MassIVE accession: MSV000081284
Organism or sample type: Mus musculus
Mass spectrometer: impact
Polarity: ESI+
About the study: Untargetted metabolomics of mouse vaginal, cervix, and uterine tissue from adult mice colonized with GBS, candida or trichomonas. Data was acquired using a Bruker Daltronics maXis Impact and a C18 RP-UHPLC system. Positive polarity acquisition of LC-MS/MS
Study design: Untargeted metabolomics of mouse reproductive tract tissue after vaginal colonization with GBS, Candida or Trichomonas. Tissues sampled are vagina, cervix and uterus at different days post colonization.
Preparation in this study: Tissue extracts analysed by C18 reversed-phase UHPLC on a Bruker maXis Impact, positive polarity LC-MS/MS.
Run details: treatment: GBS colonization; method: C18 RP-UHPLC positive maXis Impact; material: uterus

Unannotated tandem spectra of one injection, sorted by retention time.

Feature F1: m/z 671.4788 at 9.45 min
ABUNDANT, 20-100% at m/z 671.4803.
LESS ABUNDANT, 5-20% at m/z 335.2129, 668.7679, 669.1099, 669.4418.
LOW ABUNDANCE, 0-5% at m/z 184.0700, 265.9587, 311.2933, 336.2138, 337.2699, 391.2388, 392.2478, 668.6209, 669.5130, 669.7745.

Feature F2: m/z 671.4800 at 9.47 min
ABUNDANT, 20-100% at m/z 671.4786.
LESS ABUNDANT, 5-20% at m/z 335.2159, 668.7679, 669.1008, 669.4447.
LOW ABUNDANCE, 0-5% at m/z 184.0715, 200.1611, 226.9371, 283.2592, 311.2886, 336.2214, 391.2442, 668.4418, 669.7741.

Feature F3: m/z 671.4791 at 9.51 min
ABUNDANT, 20-100% at m/z 671.4797.
LOW ABUNDANCE, 0-5% at m/z 184.0712, 311.2894, 333.1934, 335.2123, 336.2183, 337.2685, 391.2379, 531.3647, 668.4733, 668.7684, 669.1044, 669.4316.

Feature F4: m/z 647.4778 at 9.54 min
ABUNDANT, 20-100% at m/z 644.4501, 645.4612, 647.4776.
LESS ABUNDANT, 5-20% at m/z 335.2159, 624.7486, 625.0801.
LOW ABUNDANCE, 0-5% at m/z 226.9510, 264.2615, 625.4073, 625.7406, 644.3718.

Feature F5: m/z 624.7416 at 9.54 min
ABUNDANT, 20-100% at m/z 622.0220.
LESS ABUNDANT, 5-20% at m/z 539.9993, 623.0250.
LOW ABUNDANCE, 0-5% at m/z 393.9662, 475.9889, 477.9827, 558.0127, 624.7442.

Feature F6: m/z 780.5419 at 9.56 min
ABUNDANT, 20-100% at m/z 146.9794, 184.0700, 597.4781, 721.4681, 780.5436.
LESS ABUNDANT, 5-20% at m/z 575.4969, 576.5008, 598.4824, 722.4715.
LOW ABUNDANCE, 0-5% at m/z 86.0966, 164.9889, 185.0729, 599.4868, 723.4721.

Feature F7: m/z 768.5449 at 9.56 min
ABUNDANT, 20-100% at m/z 341.3002, 627.5262, 628.5312.
LESS ABUNDANT, 5-20% at m/z 184.0704, 203.1759, 342.3039, 361.2680, 629.5358, 766.1636, 766.5010, 766.8314.
LOW ABUNDANCE, 0-5% at m/z 95.0858, 109.0997, 119.0846, 133.0997, 146.9783, 226.9479, 267.2639, 330.2745, 625.5135.

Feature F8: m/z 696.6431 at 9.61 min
ABUNDANT, 20-100% at m/z 311.2902, 312.2941, 696.6436.
LOW ABUNDANCE, 0-5% at m/z 184.0705.

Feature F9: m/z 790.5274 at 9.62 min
ABUNDANT, 20-100% at m/z 184.0703, 787.0334, 787.5356.
LESS ABUNDANT, 5-20% at m/z 120.9639, 164.0059, 185.0723, 605.5392, 627.5294, 647.4938, 648.4989, 649.5114, 650.5130, 651.5197, 747.4852, 786.5322, 788.0377, 788.6116, 790.5281.
LOW ABUNDANCE, 0-5% at m/z 146.9791, 603.5262, 606.5496, 748.4902.

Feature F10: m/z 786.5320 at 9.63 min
ABUNDANT, 20-100% at m/z 184.0702, 786.5314.
LESS ABUNDANT, 5-20% at m/z 164.0055, 185.0733, 647.4968, 649.5076, 783.5613.
LOW ABUNDANCE, 0-5% at m/z 120.9649, 146.9797, 603.5287, 605.5440, 627.5270, 648.4952, 747.4900, 784.5714.

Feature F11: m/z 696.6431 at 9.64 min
ABUNDANT, 20-100% at m/z 311.2901, 312.2932, 696.6428.
LOW ABUNDANCE, 0-5% at m/z 184.0694, 313.2973.

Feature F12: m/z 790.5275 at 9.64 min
ABUNDANT, 20-100% at m/z 184.0702, 787.0361.
LESS ABUNDANT, 5-20% at m/z 120.9641, 164.0057, 185.0712, 605.5418, 647.4962, 648.4962, 649.5075, 650.5149, 747.4859, 786.5341, 787.5373, 788.0352, 788.6083, 790.5261.
LOW ABUNDANCE, 0-5% at m/z 341.2955, 603.5286, 627.5239, 651.5217, 748.4892, 788.5369.

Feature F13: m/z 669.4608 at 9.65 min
ABUNDANT, 20-100% at m/z 669.4610.
LESS ABUNDANT, 5-20% at m/z 226.9491, 283.2581, 333.1993, 389.2278, 629.3574, 644.0764, 644.7622, 645.0914, 645.4302, 667.4126.

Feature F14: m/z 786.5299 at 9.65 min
ABUNDANT, 20-100% at m/z 184.0703.
LESS ABUNDANT, 5-20% at m/z 185.0738, 647.4959, 649.5106, 786.5325.
LOW ABUNDANCE, 0-5% at m/z 120.9641, 146.9804, 164.0060, 605.5446, 627.5305, 648.4997, 747.4860, 783.5648, 784.5749.

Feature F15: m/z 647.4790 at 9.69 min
ABUNDANT, 20-100% at m/z 644.0916, 644.4201, 644.7529, 645.0900, 647.4774.
LESS ABUNDANT, 5-20% at m/z 335.2162, 645.3657, 645.4332.
LOW ABUNDANCE, 0-5% at m/z 336.2128, 391.2408, 519.3647, 643.9313, 644.3230, 644.6537, 645.5319.

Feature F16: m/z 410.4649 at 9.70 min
ABUNDANT, 20-100% at m/z 410.4664.
LESS ABUNDANT, 5-20% at m/z 184.0704.

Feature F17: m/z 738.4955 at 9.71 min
ABUNDANT, 20-100% at m/z 164.0061, 184.0693, 311.2544, 597.4800, 598.4850, 736.8140.
LESS ABUNDANT, 5-20% at m/z 120.9655, 135.1146, 185.0743, 226.9484, 237.2120, 265.9579, 312.2543, 330.2728, 361.2676, 577.5060, 599.4828, 600.4816, 697.4700, 735.5043, 736.0048, 736.4722.

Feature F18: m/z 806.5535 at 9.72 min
ABUNDANT, 20-100% at m/z 146.9795, 184.0702, 621.4779, 623.4938, 747.4816, 804.5408, 806.5543.
LESS ABUNDANT, 5-20% at m/z 86.0975, 185.0738, 599.4987, 601.5149, 622.4795, 624.4995, 627.5231, 745.4673, 746.4684, 748.4879.
LOW ABUNDANCE, 0-5% at m/z 207.9931, 313.2691, 602.5157, 749.4883, 751.5131.

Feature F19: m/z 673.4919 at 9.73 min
ABUNDANT, 20-100% at m/z 670.4656, 673.4929.
LESS ABUNDANT, 5-20% at m/z 335.2102, 671.4705.
LOW ABUNDANCE, 0-5% at m/z 184.0697, 265.9589, 333.1961, 339.2740, 391.2432, 532.3629, 670.3915.

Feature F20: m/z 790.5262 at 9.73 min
ABUNDANT, 20-100% at m/z 184.0704.
LESS ABUNDANT, 5-20% at m/z 146.9793, 164.0057, 185.0739, 603.5248, 605.5412, 649.5084, 650.5091, 729.4706, 747.4813, 787.0345, 787.5288, 788.5513, 788.6036, 790.5251.
LOW ABUNDANCE, 0-5% at m/z 120.9660, 627.5266, 647.4940, 651.5245, 653.5316, 730.4794, 786.5269.

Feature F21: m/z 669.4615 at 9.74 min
ABUNDANT, 20-100% at m/z 669.4610.
LESS ABUNDANT, 5-20% at m/z 226.9486, 283.2561, 311.2919, 333.1998, 335.2106, 389.2194, 644.0908, 644.4208, 644.7548.
LOW ABUNDANCE, 0-5% at m/z 158.9592, 339.2776, 390.2276, 437.3434, 531.3607.

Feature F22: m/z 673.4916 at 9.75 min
ABUNDANT, 20-100% at m/z 673.4939.
LESS ABUNDANT, 5-20% at m/z 335.2142, 670.4705, 671.4775.
LOW ABUNDANCE, 0-5% at m/z 184.0720, 226.9501, 265.9603, 391.2384, 671.4063.

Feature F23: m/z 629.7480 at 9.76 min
ABUNDANT, 20-100% at m/z 629.7480.
LESS ABUNDANT, 5-20% at m/z 90.9764, 158.9626, 226.9458, 627.8906.
LOW ABUNDANCE, 0-5% at m/z 628.1434.

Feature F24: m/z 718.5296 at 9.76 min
ABUNDANT, 20-100% at m/z 184.0703, 577.5120, 578.5156.
LESS ABUNDANT, 5-20% at m/z 265.2496, 339.2826, 579.5149, 647.4870, 692.7925, 693.1225, 693.4647, 715.5050, 716.5109, 716.7958.
LOW ABUNDANCE, 0-5% at m/z 93.0699, 95.0842, 109.1006, 123.1152, 226.9456, 264.2646, 282.2704, 308.2877, 648.4922.

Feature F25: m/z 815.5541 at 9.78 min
ABUNDANT, 20-100% at m/z 184.0706, 815.5515.
LESS ABUNDANT, 5-20% at m/z 185.0730, 812.5104, 813.5152.
LOW ABUNDANCE, 0-5% at m/z 124.9965, 146.9787, 164.0062, 207.9942, 627.5234, 629.5397, 630.5453, 635.4542, 637.4789, 673.5104, 755.4921, 756.4984, 812.5909, 813.6699.

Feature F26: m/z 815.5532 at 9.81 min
ABUNDANT, 20-100% at m/z 184.0701, 815.5517.
LESS ABUNDANT, 5-20% at m/z 185.0725, 812.5129, 813.5067.
LOW ABUNDANCE, 0-5% at m/z 124.9985, 146.9789, 164.0059, 207.9950, 627.5374, 629.5452, 637.4696, 673.5089, 755.4973, 756.4918, 761.4538, 769.4698, 780.5402, 813.6857.

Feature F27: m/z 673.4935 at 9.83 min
ABUNDANT, 20-100% at m/z 673.4940.
LESS ABUNDANT, 5-20% at m/z 335.2147.
LOW ABUNDANCE, 0-5% at m/z 184.0684, 200.9482, 265.9570, 336.2161, 391.2401, 559.3853, 560.3982, 585.5314, 648.7587, 653.4141, 671.4175, 671.4926.

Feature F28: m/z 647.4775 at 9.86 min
ABUNDANT, 20-100% at m/z 645.4641, 647.4771.
LESS ABUNDANT, 5-20% at m/z 333.2000, 335.2153, 391.2436, 644.0923.
LOW ABUNDANCE, 0-5% at m/z 226.9451, 313.2753, 334.2004, 336.2145, 337.2217, 389.2229, 644.4184, 645.0198, 645.1016, 645.3150, 645.3552.

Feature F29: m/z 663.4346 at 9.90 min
ABUNDANT, 20-100% at m/z 663.4386.
LESS ABUNDANT, 5-20% at m/z 226.9513, 660.4088, 661.4072, 661.4548.
LOW ABUNDANCE, 0-5% at m/z 129.9875, 158.9577, 184.8864, 216.9173, 388.8538, 395.2454, 661.3633.

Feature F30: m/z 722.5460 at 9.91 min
ABUNDANT, 20-100% at m/z 722.5477.
LESS ABUNDANT, 5-20% at m/z 184.0703, 578.5139.
LOW ABUNDANCE, 0-5% at m/z 97.1005, 158.9616, 226.9502, 339.3181, 397.2682, 540.4682, 542.4809, 577.5025, 579.5214, 663.7650, 679.1045, 719.4863, 719.9799.

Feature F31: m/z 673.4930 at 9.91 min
ABUNDANT, 20-100% at m/z 671.4783, 673.4944.
LESS ABUNDANT, 5-20% at m/z 333.2013, 649.1009.
LOW ABUNDANCE, 0-5% at m/z 158.9637, 184.0589, 226.9481, 265.9593, 335.2146, 389.2250, 391.2406, 533.3777, 648.7599, 649.4188, 670.4630, 671.3925.

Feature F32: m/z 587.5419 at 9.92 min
ABUNDANT, 20-100% at m/z 587.5411.
LESS ABUNDANT, 5-20% at m/z 585.3903, 585.7221.
LOW ABUNDANCE, 0-5% at m/z 216.9171, 226.9448, 558.0081, 585.4762, 585.8692.

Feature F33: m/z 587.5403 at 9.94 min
ABUNDANT, 20-100% at m/z 585.3875, 587.5417.
LESS ABUNDANT, 5-20% at m/z 585.7212.
LOW ABUNDANCE, 0-5% at m/z 226.9485, 558.0082, 585.4706.

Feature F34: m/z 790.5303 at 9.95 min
ABUNDANT, 20-100% at m/z 184.0695.
LESS ABUNDANT, 5-20% at m/z 146.9802, 164.0074, 185.0725, 226.9468, 603.5281, 605.5484, 606.5474, 627.5283, 649.5121, 650.5085, 729.4727, 730.4753, 747.4910, 788.5158, 788.5482, 790.5191.
LOW ABUNDANCE, 0-5% at m/z 463.2139, 628.5348, 748.4835, 787.4937, 787.5768.

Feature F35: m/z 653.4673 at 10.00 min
ABUNDANT, 20-100% at m/z 653.4671.
LESS ABUNDANT, 5-20% at m/z 317.2032, 373.2283.
LOW ABUNDANCE, 0-5% at m/z 158.9630, 226.9477, 243.9383, 252.8684, 283.2601, 318.2079, 337.2789, 634.0869, 649.7701, 650.0933, 650.4316, 651.4299.

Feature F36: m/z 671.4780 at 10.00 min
ABUNDANT, 20-100% at m/z 671.4785.
LESS ABUNDANT, 5-20% at m/z 158.9638, 226.9492, 265.9599, 311.2945, 333.2046, 389.2170, 648.7492, 649.0944, 649.4377, 669.4584.
LOW ABUNDANCE, 0-5% at m/z 649.7632, 668.7610, 669.9559.

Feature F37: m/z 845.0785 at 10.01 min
ABUNDANT, 20-100% at m/z 845.0779.
LESS ABUNDANT, 5-20% at m/z 184.0690, 780.5390.
LOW ABUNDANCE, 0-5% at m/z 146.9798, 158.9641, 200.9513, 226.9506, 265.9574, 597.4690, 665.5065, 721.4655, 781.5443, 790.5189, 820.2004, 842.5723, 843.5398.

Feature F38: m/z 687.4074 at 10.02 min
ABUNDANT, 20-100% at m/z 685.4280, 687.4073.
LESS ABUNDANT, 5-20% at m/z 145.0982, 184.0707, 226.9467, 311.2913, 312.2964, 685.5162.
LOW ABUNDANCE, 0-5% at m/z 663.7880, 684.1254, 684.4499, 684.6436.

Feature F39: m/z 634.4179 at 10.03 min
ABUNDANT, 20-100% at m/z 158.9601, 226.9480, 634.4190.
LESS ABUNDANT, 5-20% at m/z 362.9175, 631.4874, 632.4968.
LOW ABUNDANCE, 0-5% at m/z 631.4091.

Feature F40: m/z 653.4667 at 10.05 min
ABUNDANT, 20-100% at m/z 653.4680.
LESS ABUNDANT, 5-20% at m/z 158.9633, 226.9475, 317.2029, 373.2287, 634.4235.
LOW ABUNDANCE, 0-5% at m/z 216.9194, 242.8419, 318.2061, 337.2717, 650.3848, 650.4310, 651.4257.

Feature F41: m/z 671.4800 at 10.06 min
ABUNDANT, 20-100% at m/z 668.4424, 669.4608, 669.9626, 671.4791.
LESS ABUNDANT, 5-20% at m/z 226.9485, 265.9603, 389.2233, 668.1148, 668.7848, 668.9577.
LOW ABUNDANCE, 0-5% at m/z 129.9835, 158.9603, 333.2026, 438.1043, 667.9271, 668.1672, 669.1042.

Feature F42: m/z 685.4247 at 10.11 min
ABUNDANT, 20-100% at m/z 311.2901, 312.2889, 398.3607, 682.6272, 682.7839, 683.1208, 683.4527, 683.6306, 683.7869, 685.4257.
LESS ABUNDANT, 5-20% at m/z 158.9592, 184.0701, 226.9471, 313.2943, 399.3659, 682.4774, 683.5762.

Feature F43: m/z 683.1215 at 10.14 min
ABUNDANT, 20-100% at m/z 311.2903, 312.2916, 398.3568, 683.1196.
LESS ABUNDANT, 5-20% at m/z 158.9598, 226.9453, 399.3655, 679.4798, 680.4869.
LOW ABUNDANCE, 0-5% at m/z 184.0686, 551.3179, 663.4489, 680.4299, 681.4703.

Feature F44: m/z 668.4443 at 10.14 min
ABUNDANT, 20-100% at m/z 226.9482, 668.4425.
LESS ABUNDANT, 5-20% at m/z 158.9616, 311.2862.
LOW ABUNDANCE, 0-5% at m/z 90.9782, 665.4698.

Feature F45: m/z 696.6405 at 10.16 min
ABUNDANT, 20-100% at m/z 311.2902, 696.6431.
LESS ABUNDANT, 5-20% at m/z 226.9471, 312.2936.
LOW ABUNDANCE, 0-5% at m/z 313.2979.

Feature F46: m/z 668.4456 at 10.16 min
ABUNDANT, 20-100% at m/z 226.9479, 668.4434.
LESS ABUNDANT, 5-20% at m/z 158.9624, 665.4272.
LOW ABUNDANCE, 0-5% at m/z 265.9565, 311.2875.

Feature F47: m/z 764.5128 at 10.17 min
ABUNDANT, 20-100% at m/z 623.4959, 624.4998.
LESS ABUNDANT, 5-20% at m/z 120.9651, 164.0065, 184.0708, 226.9484, 625.5037, 627.5252, 760.8388, 761.1676, 761.5016, 761.8392.
LOW ABUNDANCE, 0-5% at m/z 79.0547, 93.0701, 109.1036, 239.2340, 313.2671, 354.2726, 385.2708, 603.5297, 626.5087, 762.4957.

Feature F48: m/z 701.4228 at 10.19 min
ABUNDANT, 20-100% at m/z 701.4226.
LESS ABUNDANT, 5-20% at m/z 158.9616, 184.0699, 226.9480, 311.2911, 312.2953, 699.5062.
LOW ABUNDANCE, 0-5% at m/z 90.9787, 265.9640, 312.2638, 313.2979, 362.9241, 631.4870, 697.6463, 697.7953, 698.1292, 698.4764, 698.5563, 698.6534, 699.4478, 699.5864, 699.7769.

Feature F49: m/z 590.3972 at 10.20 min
ABUNDANT, 20-100% at m/z 587.5408, 588.5433, 590.3954.
LESS ABUNDANT, 5-20% at m/z 216.9194, 226.9500, 252.8718, 320.8605.
LOW ABUNDANCE, 0-5% at m/z 158.9606, 587.6285.

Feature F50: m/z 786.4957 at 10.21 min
ABUNDANT, 20-100% at m/z 164.0054, 184.0699, 645.4789, 743.4523, 786.4952.
LESS ABUNDANT, 5-20% at m/z 120.9654, 146.9802, 226.9471, 623.4980, 624.5016, 646.4814, 744.4528, 784.5831.
LOW ABUNDANCE, 0-5% at m/z 145.9945, 185.0738, 415.2227, 625.5089, 647.4786, 730.4724, 760.8339, 761.1675, 784.8479.

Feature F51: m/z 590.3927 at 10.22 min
ABUNDANT, 20-100% at m/z 587.5409, 588.5447, 590.3945.
LESS ABUNDANT, 5-20% at m/z 216.9199, 320.8612.
LOW ABUNDANCE, 0-5% at m/z 90.9774, 184.8854, 226.9471, 587.3920.

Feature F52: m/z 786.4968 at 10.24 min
ABUNDANT, 20-100% at m/z 164.0057, 184.0706, 645.4781, 786.4973.
LESS ABUNDANT, 5-20% at m/z 120.9653, 623.4988, 624.5005, 646.4775, 649.5107, 743.4577, 744.4592, 784.5742.
LOW ABUNDANCE, 0-5% at m/z 86.0967, 146.9802, 185.0737, 226.9473, 625.5056, 645.4202, 647.4808, 650.5193, 663.4937, 729.4713.

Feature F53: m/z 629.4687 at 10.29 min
ABUNDANT, 20-100% at m/z 629.4688.
LESS ABUNDANT, 5-20% at m/z 226.9478, 558.4755.
LOW ABUNDANCE, 0-5% at m/z 158.9608, 313.2679, 317.2057, 374.2288, 559.4786, 585.5283, 627.5162.

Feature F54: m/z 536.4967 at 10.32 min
ABUNDANT, 20-100% at m/z 262.2492.
LESS ABUNDANT, 5-20% at m/z 250.2495, 263.2516, 280.2578.
LOW ABUNDANCE, 0-5% at m/z 90.9765, 129.9854, 256.2593, 264.2596, 281.2626, 518.4929.

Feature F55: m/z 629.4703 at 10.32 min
ABUNDANT, 20-100% at m/z 629.4679.
LESS ABUNDANT, 5-20% at m/z 158.9621, 317.2073, 373.2315, 558.4842, 559.4842.
LOW ABUNDANCE, 0-5% at m/z 226.9464, 318.2116, 374.2288, 585.5262, 627.4360, 627.5206.

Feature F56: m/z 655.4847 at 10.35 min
ABUNDANT, 20-100% at m/z 655.4815.
LESS ABUNDANT, 5-20% at m/z 216.9190, 226.9487, 317.2046, 373.2336, 653.4330, 653.7662.
LOW ABUNDANCE, 0-5% at m/z 158.9627, 318.2043, 319.2172.

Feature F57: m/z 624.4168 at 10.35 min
ABUNDANT, 20-100% at m/z 622.0222.
LESS ABUNDANT, 5-20% at m/z 540.0010, 624.4182.
LOW ABUNDANCE, 0-5% at m/z 475.9855, 477.9843, 558.0110.

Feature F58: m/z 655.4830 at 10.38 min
ABUNDANT, 20-100% at m/z 655.4835.
LESS ABUNDANT, 5-20% at m/z 158.9606, 216.9203, 226.9478, 317.1998, 373.2266, 653.4333, 653.7708.
LOW ABUNDANCE, 0-5% at m/z 265.9569.

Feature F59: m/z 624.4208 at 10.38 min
ABUNDANT, 20-100% at m/z 622.0217.
LESS ABUNDANT, 5-20% at m/z 539.9992, 624.4175.
LOW ABUNDANCE, 0-5% at m/z 455.9821, 475.9877, 477.9839, 558.0106.

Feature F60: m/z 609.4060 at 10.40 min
ABUNDANT, 20-100% at m/z 609.4089.
LESS ABUNDANT, 5-20% at m/z 129.9883, 158.9618, 200.9508, 226.9466.

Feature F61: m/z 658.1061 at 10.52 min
ABUNDANT, 20-100% at m/z 655.4843, 658.1075.
LESS ABUNDANT, 5-20% at m/z 90.9770, 226.9484, 656.4980.

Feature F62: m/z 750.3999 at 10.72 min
ABUNDANT, 20-100% at m/z 709.3745, 710.3777, 711.3743.
LESS ABUNDANT, 5-20% at m/z 712.3804.
LOW ABUNDANCE, 0-5% at m/z 226.9485, 361.2705, 713.3766.

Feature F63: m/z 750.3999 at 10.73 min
ABUNDANT, 20-100% at m/z 709.3738, 710.3777, 711.3744.
LESS ABUNDANT, 5-20% at m/z 226.9491, 712.3778.
LOW ABUNDANCE, 0-5% at m/z 361.2703, 713.3795.
